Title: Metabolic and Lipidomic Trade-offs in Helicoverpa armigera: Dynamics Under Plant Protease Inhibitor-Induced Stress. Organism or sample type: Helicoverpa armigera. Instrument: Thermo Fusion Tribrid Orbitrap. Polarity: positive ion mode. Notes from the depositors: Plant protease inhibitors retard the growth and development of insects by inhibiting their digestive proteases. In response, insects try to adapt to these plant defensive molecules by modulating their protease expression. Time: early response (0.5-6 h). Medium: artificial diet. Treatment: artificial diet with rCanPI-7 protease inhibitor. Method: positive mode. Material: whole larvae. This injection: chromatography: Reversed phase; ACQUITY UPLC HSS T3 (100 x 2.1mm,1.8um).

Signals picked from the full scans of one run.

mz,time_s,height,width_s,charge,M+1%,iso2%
267.209,355,1.3e5,15,-,-,-
339.302,355,1.2e5,15,-,-,-
343.297,355,1.2e5,15,1,27,-
329.282,355,1.2e5,15,-,-,-
229.194,355,1.1e5,13,-,-,-
285.219,355,1.1e5,11,-,-,-
656.495,355,1.0e5,11,-,-,-
560.439,355,9.7e4,11,-,-,-
385.365,355,9.2e4,13,-,-,-
315.266,355,8.8e4,9,-,-,-
359.292,355,8.7e4,11,-,-,-
243.209,355,8.7e4,15,-,-,-
353.281,355,8.4e4,13,-,-,-
313.287,355,8.0e4,11,-,-,-
285.256,355,7.9e4,13,-,-,-
335.271,355,7.8e4,7,-,-,-
363.302,355,7.1e4,15,-,-,-
458.396,355,6.7e4,13,-,-,-
299.271,355,6.4e4,11,-,-,-
227.178,355,6.2e4,13,-,-,-
359.328,355,6.2e4,11,-,-,-
253.193,355,6.1e4,13,-,-,-
850.515,355,6.0e4,26,-,-,-
271.204,355,5.5e4,11,-,-,-
381.349,355,5.2e4,13,-,-,-
417.333,355,5.2e4,18,-,-,-
357.313,355,4.8e4,17,-,-,-
383.328,355,4.8e4,28,-,-,-
856.564,355,4.8e4,37,-,-,-
581.331,355,4.6e4,9,-,-,-
381.312,355,4.5e4,18,-,-,-
500.407,355,4.5e4,9,-,-,-
351.302,355,4.1e4,9,-,-,-
466.326,357,7.8e5,15,1,31,-
295.225,357,1.9e5,46,1,19,-
589.443,357,1.6e5,37,1,37,-
488.308,357,1.6e5,13,-,-,-
532.433,357,1.5e5,26,1,42,-
606.469,357,9.4e4,29,1,44,-
571.457,357,7.9e4,135,-,-,-
510.290,357,7.4e4,15,-,-,-
291.230,357,5.3e4,17,-,-,-
1184.300,357,5.1e4,20,3,141,-
405.333,357,4.6e4,11,-,-,-
608.457,357,4.3e4,35,-,-,-
752.481,357,4.2e4,11,-,-,-
628.511,359,9.3e4,35,1,34,-
854.547,359,8.3e4,33,-,-,-
921.483,359,7.3e4,18,1,60,-
261.219,359,7.2e4,15,-,-,-
417.306,359,7.2e4,13,-,-,-
601.436,359,6.6e4,11,-,-,-
680.505,359,5.3e4,44,-,-,-
395.324,359,5.3e4,15,-,-,-
615.383,359,5.1e4,7,-,-,-
544.334,359,4.9e4,26,-,-,-
262.886,359,4.6e4,55,-,-,-
626.497,361,1.7e5,48,1,55,-
579.423,361,6.6e4,11,-,-,-
629.499,361,6.1e4,140,-,-,-
822.544,361,4.7e4,24,-,-,-
723.488,361,4.4e4,15,-,-,-
685.511,363,1.5e5,22,1,54,-
705.537,363,1.4e5,20,1,48,-
701.506,363,1.2e5,16,1,49,-
490.324,363,4.8e4,13,-,-,-
739.410,363,4.1e4,7,-,-,-
562.479,365,4.2e5,15,1,34,10
834.521,365,1.1e5,33,-,-,-
362.300,365,7.9e4,13,-,-,-
546.325,365,6.6e4,29,-,-,-
625.361,365,5.0e4,15,-,-,-
1141.289,365,4.1e4,16,-,-,-
408.306,367,9.4e5,15,1,25,3
468.342,367,2.7e5,13,1,25,-
628.496,367,1.4e5,138,-,-,-
656.507,367,6.9e4,28,-,-,-
266.171,367,6.8e4,15,-,-,-
557.410,367,6.5e4,9,-,-,-
602.266,367,5.4e4,9,-,-,-
1140.956,367,4.9e4,22,-,-,-
406.290,367,4.7e4,11,-,-,-
432.386,367,4.5e4,13,-,-,-
730.484,368,1.2e5,11,1,46,-
651.417,368,9.9e4,31,1,42,-
510.388,368,6.9e4,15,-,-,-
725.505,368,5.6e4,16,-,-,-
735.440,368,4.9e4,13,-,-,-
616.459,368,4.8e4,37,-,-,-
492.342,368,4.8e4,11,-,-,-
538.383,370,1.7e5,15,1,32,-
535.397,370,6.0e4,13,2,82,-
575.464,372,8.7e4,35,-,-,-
661.461,372,7.9e4,26,1,40,-
652.511,372,5.7e4,26,-,-,-
717.551,372,4.3e4,82,-,-,-
386.397,374,2.7e5,15,1,24,-
615.456,374,1.2e5,31,-,-,-
721.532,374,1.0e5,17,1,45,-
513.384,374,5.2e4,11,2,46,-
